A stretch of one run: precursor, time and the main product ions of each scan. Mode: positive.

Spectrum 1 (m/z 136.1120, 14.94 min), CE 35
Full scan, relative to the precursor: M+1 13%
121.0888 0.02
136.1120 1.00

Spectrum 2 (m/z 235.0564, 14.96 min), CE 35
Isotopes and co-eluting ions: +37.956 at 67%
89.0684 0.12
100.0248 0.79
115.0245 0.22
118.0350 0.61
134.9989 0.13
143.0188 0.18
145.0345 0.46
153.0092 0.24
158.9877 0.11
161.0293 0.28
162.9142 0.10
163.0448 0.45
168.0505 0.82
179.8514 0.11
186.0605 0.53
191.0664 0.16
193.9553 0.15
211.9652 0.32
212.0403 1.00
230.0508 0.94

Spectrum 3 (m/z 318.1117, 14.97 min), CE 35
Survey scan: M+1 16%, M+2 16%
128.0559 0.05
146.0661 0.03
201.0067 0.06
219.0171 0.09
230.0330 0.17
248.0437 0.44
254.0330 0.29
268.0488 0.10
270.0644 0.21
271.0604 0.03
272.0437 0.15
272.0798 0.21
277.0858 0.04
286.0600 0.07
288.0747 0.15
290.0904 0.79
293.0805 0.04
295.0959 0.77
313.1064 1.00
318.1119 0.19

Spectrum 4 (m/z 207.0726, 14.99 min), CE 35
56.9013 0.05
64.0470 0.07
69.9209 0.05
75.1012 0.05
100.0249 0.28
118.0351 0.13
120.0141 0.11
128.0211 0.06
143.0302 1.00
161.0120 0.06
161.0294 0.08
161.0406 0.31
166.0458 0.15
182.0243 0.06
184.0451 0.15

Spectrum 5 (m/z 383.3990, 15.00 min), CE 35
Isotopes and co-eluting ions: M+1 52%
53.9236 0.27
68.9357 0.29
93.0265 0.28
193.1332 0.40
248.9465 0.51
266.9572 1.00
267.9582 0.46
285.1375 0.28
289.9731 0.39
290.9242 0.82
292.9355 0.38
308.9347 0.70
355.1527 0.28

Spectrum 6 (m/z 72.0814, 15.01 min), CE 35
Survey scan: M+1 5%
55.0550 0.11
57.0581 0.04
72.0815 1.00

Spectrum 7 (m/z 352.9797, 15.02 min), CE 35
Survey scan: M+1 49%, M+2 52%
97.9568 0.10
97.9603 0.11
102.9177 0.10
126.9268 0.11
151.9635 0.12
158.1845 0.10
184.9420 0.11
192.9892 1.00
197.8909 0.13
199.2386 0.12
205.0674 0.12
211.0002 0.69
216.0054 0.60
234.0154 0.56
239.0216 0.37
280.8134 0.10
300.8785 0.11
347.7515 0.12

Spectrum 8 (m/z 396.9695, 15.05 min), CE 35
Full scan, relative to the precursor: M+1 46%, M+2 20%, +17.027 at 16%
65.8944 0.17
112.8742 0.18
153.0344 0.16
192.7854 0.19
192.9893 0.63
197.9376 0.18
210.9999 0.64
212.8999 0.20
216.0055 1.00
226.9856 0.18
234.0163 0.43
239.0208 0.34
246.0264 0.19
274.8875 0.20
323.2293 0.19

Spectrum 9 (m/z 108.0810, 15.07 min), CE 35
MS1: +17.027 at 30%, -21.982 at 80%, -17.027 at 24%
50.5421 0.01
54.4501 0.02
60.6863 0.02
60.7303 0.02
63.1347 0.02
63.1543 0.02
65.6600 0.02
65.6780 0.02
68.3999 0.02
68.4143 0.02
85.6456 0.02
103.9385 0.02
108.0811 1.00

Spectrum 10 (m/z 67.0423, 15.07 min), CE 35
57.3428 0.74
58.9497 0.80
59.4971 0.82
60.9637 0.86
62.7295 0.76
62.8662 0.90
63.3268 1.00
63.6674 0.80
64.2452 0.85
67.0426 0.92

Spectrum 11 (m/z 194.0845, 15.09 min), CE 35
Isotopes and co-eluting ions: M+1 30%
52.9535 0.02
58.0659 0.13
59.0499 0.03
71.0736 0.07
72.0815 0.67
73.9959 0.02
76.9032 0.02
90.9626 0.02
115.0204 0.02
122.0661 0.02
123.0113 0.21
135.0442 0.41
139.9636 0.02
141.0217 0.04
147.0802 0.07
148.0452 0.03
171.0618 0.05
194.0847 1.00

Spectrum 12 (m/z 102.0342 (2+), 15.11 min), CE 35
56.9655 0.51
58.0658 0.11
59.0611 0.04
60.9584 1.00
67.5105 0.23
70.0132 0.09
72.0814 0.07
74.0242 0.03
74.0606 0.09
74.0970 0.25
76.5158 0.17
77.7083 0.04
78.9689 0.05
79.0184 0.66
79.5200 0.05
81.5209 0.04
84.0449 0.13
85.0288 0.03
88.0236 0.42
90.5263 0.14
97.0079 0.10
99.5315 0.07
116.9464 0.03
120.0328 0.03
151.0435 0.04
170.0035 0.03
171.2268 0.03
172.1429 0.03

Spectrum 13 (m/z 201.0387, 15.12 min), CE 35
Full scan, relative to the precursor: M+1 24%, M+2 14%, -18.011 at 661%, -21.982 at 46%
50.9452 0.05
58.9764 0.05
127.8693 0.07
128.9601 0.06
134.9992 0.10
136.9585 0.30
136.9964 0.60
153.0090 0.10
154.9692 0.59
154.9981 0.20
155.0070 0.65
158.0150 0.08
160.0122 0.45
172.9798 0.08
173.0083 0.08
176.0255 0.08
177.9851 0.14
178.0044 0.28
178.0138 0.17
178.0225 1.00
183.0287 0.09
195.9879 0.14
201.0390 0.16

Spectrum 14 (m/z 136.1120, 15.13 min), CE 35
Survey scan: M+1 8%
121.0891 0.01
136.1121 1.00

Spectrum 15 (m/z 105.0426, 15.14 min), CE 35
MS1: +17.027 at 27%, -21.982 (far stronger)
52.5382 0.73
60.8972 0.86
68.4410 1.00
76.8135 0.83
82.3361 0.77
85.9487 0.88
88.2152 0.77
88.5933 0.70

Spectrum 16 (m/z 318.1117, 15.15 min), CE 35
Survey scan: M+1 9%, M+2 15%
128.0555 0.03
146.0659 0.03
201.0071 0.07
219.0169 0.12
230.0329 0.11
241.0023 0.02
248.0437 0.50
253.0490 0.03
254.0332 0.23
268.0492 0.08
270.0645 0.23
272.0436 0.16
272.0797 0.19
277.0862 0.04
286.0586 0.06
288.0747 0.18
290.0903 0.73
295.0958 0.78
313.1063 1.00
318.1118 0.19

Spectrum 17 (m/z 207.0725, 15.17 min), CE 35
82.0145 0.06
100.0247 0.36
118.0354 0.20
120.0145 0.09
143.0300 1.00
159.8563 0.06
161.0299 0.19
161.0402 0.33
165.0783 0.06
166.0468 0.08
184.0458 0.15
198.9720 0.07
202.0557 0.08

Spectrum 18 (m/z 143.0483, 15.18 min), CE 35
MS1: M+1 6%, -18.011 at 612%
60.9585 0.97
95.0497 0.48
96.1252 0.37
100.0250 0.47
100.1126 0.62
102.0224 0.78
118.0353 0.64
120.0241 0.68
120.0328 0.92
136.0455 0.67
137.9980 1.00

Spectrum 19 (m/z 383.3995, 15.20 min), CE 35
50.0619 0.20
78.1108 0.23
100.9408 0.22
107.9433 0.23
141.8340 0.24
218.1029 1.00
218.1157 0.58
248.9462 0.50
266.9571 0.82
267.9574 0.59
290.9238 0.50
308.9355 0.31
355.2677 0.25

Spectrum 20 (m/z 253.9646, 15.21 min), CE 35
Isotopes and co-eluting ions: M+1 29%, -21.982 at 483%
77.9535 0.05
103.0626 0.05
103.0814 0.04
114.1549 0.04
136.0000 0.05
160.0410 0.05
177.0264 0.10
212.9383 0.89
215.8145 0.46
215.8271 0.07
230.9486 1.00
232.9536 0.05
248.9466 0.65
253.9649 0.19

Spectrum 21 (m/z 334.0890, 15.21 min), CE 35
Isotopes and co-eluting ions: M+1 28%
69.0289 0.04
105.9342 0.05
143.8846 0.04
145.1088 0.05
207.9761 0.05
215.9763 0.05
216.0057 0.06
226.9853 0.06
274.9606 0.06
286.0424 0.10
288.0575 1.00
304.0528 0.09
306.0677 0.62
311.0732 0.20
328.9629 0.06
329.0840 0.08

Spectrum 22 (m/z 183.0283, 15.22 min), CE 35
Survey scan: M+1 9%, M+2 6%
110.0715 0.03
118.9860 0.05
134.9989 0.03
135.9922 0.02
135.9997 0.04
136.9963 0.84
153.0093 0.02
154.0102 0.05
155.0068 1.00
160.0122 0.33
178.0227 0.52
183.0283 0.05

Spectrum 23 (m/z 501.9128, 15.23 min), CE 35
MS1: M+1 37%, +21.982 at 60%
58.0038 0.15
65.9536 0.15
96.0611 0.20
98.0631 0.16
102.0089 0.17
133.8338 0.18
138.8387 0.16
174.1823 0.18
225.9907 0.22
232.9692 0.29
250.9671 0.19
250.9797 1.00
253.9797 0.26
273.7259 0.25
273.9966 0.27
277.2387 0.20
294.9564 0.30
441.0673 0.16
488.6510 0.19

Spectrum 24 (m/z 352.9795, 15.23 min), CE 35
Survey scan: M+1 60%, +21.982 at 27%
52.9311 0.10
59.0594 0.13
69.0388 0.11
69.0675 0.12
84.9912 0.12
103.8938 0.12
192.9896 1.00
211.0000 0.91
216.0051 0.59
234.0159 0.62
239.0214 0.36
288.9733 0.14
293.0517 0.12
306.9826 0.15

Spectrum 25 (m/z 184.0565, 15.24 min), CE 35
83.0861 0.03
86.0968 0.04
100.0247 0.07
111.0557 0.08
117.0511 0.31
118.0351 0.24
119.9875 0.11
120.0145 0.03
135.0615 0.29
135.9994 0.05
136.0455 0.21
136.9964 0.30
137.9973 0.98
143.0303 0.17
143.0486 0.09
154.0102 0.08
155.0068 0.41
156.0077 1.00
158.0780 0.04
160.0125 0.08
161.0133 0.39
161.0407 0.52
161.0590 0.09
166.0457 0.03
178.0227 0.13
179.0237 0.49
179.0511 0.19
184.0568 0.08

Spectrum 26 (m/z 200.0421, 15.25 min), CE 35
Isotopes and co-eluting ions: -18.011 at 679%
77.8882 0.05
99.9710 0.07
123.9500 0.07
132.9662 0.17
134.0125 0.08
134.9634 0.09
134.9989 0.10
135.9626 0.07
135.9917 0.11
135.9998 0.62
150.9765 0.20
152.9740 0.10
153.0092 0.13
153.9724 0.08
154.0103 0.64
159.0156 0.60
176.0257 0.13
176.9511 0.16
177.0262 1.00
182.0323 0.09
194.9872 0.40
200.0423 0.13

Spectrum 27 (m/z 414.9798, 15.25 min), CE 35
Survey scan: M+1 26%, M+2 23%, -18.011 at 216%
73.0773 0.25
73.0797 0.28
119.0856 0.76
134.1016 0.28
224.8306 0.56
234.0164 0.29
249.8678 0.25
251.9805 1.00
339.0072 0.32
353.8266 0.29

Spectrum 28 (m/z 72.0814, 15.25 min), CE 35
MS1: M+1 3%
55.0550 0.13
56.0502 0.01
57.0581 0.04
72.0814 1.00

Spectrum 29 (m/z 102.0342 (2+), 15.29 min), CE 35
56.9656 0.63
58.0659 0.11
58.5054 0.05
59.0611 0.04
59.7607 0.04
60.9585 1.00
65.7797 0.03
67.5106 0.25
67.7941 0.04
68.3671 0.03
69.3578 0.04
70.0134 0.07
71.2799 0.03
72.4788 0.04
74.0608 0.10
74.0972 0.23
74.3005 0.04
76.5158 0.12
79.0186 0.85
84.0450 0.12
88.0238 0.54
90.5265 0.13
97.0081 0.13
99.5317 0.07
120.0328 0.04
123.6045 0.04
132.5952 0.03
187.9463 0.03

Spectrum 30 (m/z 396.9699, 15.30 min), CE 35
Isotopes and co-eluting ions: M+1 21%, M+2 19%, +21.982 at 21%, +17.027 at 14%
98.0535 0.26
118.8906 0.25
140.9913 0.27
142.1033 0.26
192.9895 1.00
211.0004 0.76
216.0055 0.96
226.9921 0.29
234.0157 0.63
239.0222 0.35
270.7586 0.25
326.8866 0.27
329.9061 0.26
369.7643 0.28

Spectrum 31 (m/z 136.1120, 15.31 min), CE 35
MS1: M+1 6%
121.0888 0.02
136.1121 1.00

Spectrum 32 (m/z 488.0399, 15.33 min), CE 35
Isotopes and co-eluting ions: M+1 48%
53.0838 0.14
58.9302 0.16
58.9716 0.15
60.9602 0.15
67.9466 0.13
99.0263 0.12
122.0715 0.42
123.9023 0.12
126.0375 0.66
134.8832 0.13
144.1566 0.12
153.1129 0.13
227.0306 0.20
260.0448 0.15
275.9383 0.16
321.9830 0.21
339.9940 0.53
361.9729 0.14
435.2827 0.15
465.0240 1.00

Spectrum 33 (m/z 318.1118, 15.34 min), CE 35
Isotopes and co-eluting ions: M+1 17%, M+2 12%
128.0555 0.03
146.0661 0.02
201.0063 0.05
219.0175 0.08
230.0328 0.16
234.0278 0.03
248.0437 0.42
254.0330 0.26
268.0486 0.08
270.0642 0.21
272.0433 0.16
272.0799 0.21
286.0590 0.05
288.0748 0.14
290.0903 0.78
293.0814 0.04
295.0957 0.70
313.1063 1.00
318.1118 0.17

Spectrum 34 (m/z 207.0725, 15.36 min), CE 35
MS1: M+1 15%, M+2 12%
61.9859 0.07
72.9852 0.06
89.8740 0.06
90.8876 0.07
100.0248 0.25
118.0351 0.18
131.0625 0.06
143.0301 1.00
161.0298 0.18
161.0406 0.29
163.1084 0.07
166.0461 0.10
184.0453 0.10
198.9705 0.06

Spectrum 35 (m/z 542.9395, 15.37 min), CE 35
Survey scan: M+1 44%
151.0920 0.31
220.9111 0.67
220.9238 0.53
250.9796 1.00
263.0487 0.33
273.9950 0.58
291.9609 0.61
308.3356 0.33
346.2666 0.31
391.7445 0.28
396.0800 0.34
469.8384 0.36
494.7962 0.32

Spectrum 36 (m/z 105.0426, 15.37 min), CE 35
50.0336 0.74
61.0462 1.00
97.8550 0.89
101.8707 0.85

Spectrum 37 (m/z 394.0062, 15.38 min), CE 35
52.0380 0.14
57.0583 0.16
68.9267 0.16
69.0256 0.15
89.0604 0.16
98.0578 0.14
128.0977 0.17
153.1209 0.16
160.0093 0.16
192.9896 0.16
213.0487 0.17
216.0049 0.23
216.1859 0.49
216.1992 1.00
274.9602 0.38
287.8974 0.16
385.9492 0.23

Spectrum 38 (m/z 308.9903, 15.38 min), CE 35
69.0004 0.07
70.9163 0.08
87.8787 0.06
95.9787 0.08
113.9178 0.08
174.9787 0.07
192.9893 1.00
210.9998 0.82
215.9722 0.30
216.0051 0.85
234.0157 0.58
239.0211 0.29
276.1309 0.07

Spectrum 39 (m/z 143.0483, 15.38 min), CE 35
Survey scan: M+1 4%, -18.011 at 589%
60.9585 0.56
95.0496 0.37
100.1125 0.50
102.0223 0.56
118.0351 0.64
120.0146 0.30
120.0239 1.00
120.0328 0.89
136.0455 0.67
137.9976 0.78

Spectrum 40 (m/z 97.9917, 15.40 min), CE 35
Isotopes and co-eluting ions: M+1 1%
56.9655 1.00

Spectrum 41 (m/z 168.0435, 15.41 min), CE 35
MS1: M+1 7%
78.0225 0.02
84.0119 0.09
100.0249 0.03
101.0255 0.02
102.0223 0.79
104.0016 0.04
120.0327 0.65
122.0119 0.36
125.0381 0.10
127.0173 0.02
140.0224 0.13
143.0484 0.06
144.0314 0.03
145.0277 1.00
163.0203 0.08
163.0382 0.39
168.0437 0.17

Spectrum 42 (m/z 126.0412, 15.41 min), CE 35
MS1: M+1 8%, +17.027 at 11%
83.0153 0.10
84.0122 0.06
85.0153 0.08
85.0515 0.10
100.0249 0.07
101.0254 0.63
102.0223 1.00
103.0194 0.09
103.0256 0.70
112.0961 0.07
119.0356 0.43
120.0327 0.72
121.0151 0.61
121.0293 0.12
121.0361 0.55
126.0419 0.10

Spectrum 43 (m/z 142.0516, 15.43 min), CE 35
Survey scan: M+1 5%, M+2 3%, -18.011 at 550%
88.0469 0.07
96.0533 0.09
101.0255 0.20
119.0359 0.11
136.9963 1.00

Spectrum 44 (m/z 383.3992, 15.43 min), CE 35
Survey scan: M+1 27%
64.9186 0.19
77.9938 0.23
87.8960 0.23
96.0761 0.18
119.8739 0.20
139.1254 0.21
193.1334 0.50
248.9460 0.38
266.9572 1.00
267.9587 0.33
289.9267 0.43
290.9237 0.43
308.9339 0.36

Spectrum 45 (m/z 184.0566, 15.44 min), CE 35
60.9584 0.04
100.0248 0.08
111.0556 0.05
117.0511 0.36
118.0351 0.27
119.9876 0.07
120.0144 0.04
125.0003 0.04
135.0615 0.29
135.9998 0.08
136.0454 0.23
136.9963 0.31
137.9973 0.82
138.0428 0.03
140.0670 0.04
143.0300 0.20
143.0486 0.07
154.0100 0.06
155.0068 0.45
156.0077 1.00
160.0126 0.09
161.0133 0.34
161.0406 0.44
161.0591 0.10
178.0227 0.13
179.0239 0.51
179.0513 0.21
184.0564 0.06

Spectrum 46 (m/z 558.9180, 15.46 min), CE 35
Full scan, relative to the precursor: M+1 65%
56.0464 0.70
227.0104 1.00
227.0240 0.78
299.7424 0.83
307.9367 0.94
330.8441 0.78

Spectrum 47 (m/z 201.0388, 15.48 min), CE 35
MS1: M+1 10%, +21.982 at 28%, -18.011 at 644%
102.8595 0.06
118.9861 0.07
134.9987 0.10
136.9587 0.35
136.9962 0.60
152.0257 0.06
152.9742 0.08
154.9693 0.59
154.9983 0.31
155.0071 0.81
155.0414 0.06
157.0875 0.06
158.0153 0.11
160.0124 0.67
172.9800 0.15
172.9966 0.08
176.0259 0.14
177.9851 0.13
178.0048 0.25
178.0143 0.22
178.0225 1.00
183.0284 0.09
194.0953 0.06
195.9881 0.11
196.0125 0.16
201.0389 0.10

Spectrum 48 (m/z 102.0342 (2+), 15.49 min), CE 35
51.4606 0.03
56.9655 0.55
58.0659 0.10
58.5053 0.05
59.0611 0.07
60.9584 1.00
66.2219 0.04
67.5106 0.23
70.0132 0.09
70.5884 0.03
70.8544 0.03
71.8320 0.03
74.0608 0.16
74.0970 0.20
74.7507 0.03
76.5158 0.17
78.9688 0.07
79.0185 0.68
84.0450 0.09
88.0237 0.39
90.5263 0.11
97.0080 0.14
99.4824 0.03
99.5315 0.06
153.2426 0.03
192.7073 0.03

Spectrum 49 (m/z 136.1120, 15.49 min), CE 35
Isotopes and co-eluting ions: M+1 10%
121.0888 0.02
136.1121 1.00

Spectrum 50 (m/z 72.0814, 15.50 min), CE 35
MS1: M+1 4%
55.0550 0.14
57.0581 0.05
72.0814 1.00

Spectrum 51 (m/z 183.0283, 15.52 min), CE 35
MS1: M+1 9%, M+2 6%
110.0715 0.03
118.9861 0.05
134.9989 0.02
135.9998 0.04
136.9963 0.82
153.0094 0.03
154.0103 0.05
155.0068 1.00
160.0122 0.31
178.0228 0.52
183.0281 0.05

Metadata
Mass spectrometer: Q Exactive
Preparation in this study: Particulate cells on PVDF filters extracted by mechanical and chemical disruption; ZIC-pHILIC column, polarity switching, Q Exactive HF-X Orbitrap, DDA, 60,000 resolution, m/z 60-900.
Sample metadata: method: HILIC positive mode DDA; run type: standard; material: standard mix of compounds in water; sample source: Standards; chromatography: HILIC; SeQuant ZIC- pHILIC (150 x 2.1mm,5um)
Project: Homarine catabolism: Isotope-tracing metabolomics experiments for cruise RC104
